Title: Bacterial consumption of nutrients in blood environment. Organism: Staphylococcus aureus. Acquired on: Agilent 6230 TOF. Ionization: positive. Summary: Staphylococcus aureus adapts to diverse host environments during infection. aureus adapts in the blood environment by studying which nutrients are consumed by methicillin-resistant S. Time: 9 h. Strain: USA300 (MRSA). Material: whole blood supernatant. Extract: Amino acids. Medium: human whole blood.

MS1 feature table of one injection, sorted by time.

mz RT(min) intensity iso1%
402.352 5.10 1.0e4 -
344.235 5.10 1.0e4 -
329.150 5.10 8.5e3 -
465.235 5.10 7.3e3 -
295.147 5.12 2.3e4 -
168.107 5.12 1.9e4 -
318.237 5.12 7.3e3 -
867.546 5.12 7.0e3 -
261.140 5.13 3.0e4 -
585.272 5.13 1.6e4 -
367.158 5.13 9.3e3 -
497.256 5.13 8.1e3 -
235.148 5.13 7.4e3 -
393.213 5.13 6.9e3 -
575.483 5.13 6.7e3 -
328.287 5.15 2.7e4 -
302.308 5.15 2.3e4 -
350.132 5.15 1.4e4 -
527.166 5.15 1.2e4 -
165.100 5.15 9.5e3 -
235.145 5.15 8.0e3 -
328.145 5.17 3.5e4 -
188.126 5.17 2.6e4 -
287.075 5.17 2.1e4 -
464.365 5.17 7.9e3 -
176.093 5.18 2.8e4 -
155.056 5.18 1.5e4 -
431.175 5.18 1.3e4 -
745.590 5.18 1.2e4 -
1118.468 5.18 1.2e4 59
789.608 5.18 1.1e4 -
826.560 5.18 1.0e4 -
136.121 5.18 9.3e3 -
227.083 5.18 8.9e3 -
820.568 5.18 8.8e3 -
845.643 5.18 7.6e3 -
88.040 5.18 7.3e3 -
1096.497 5.18 7.3e3 -
733.554 5.18 6.7e3 -
824.556 5.20 3.8e4 -
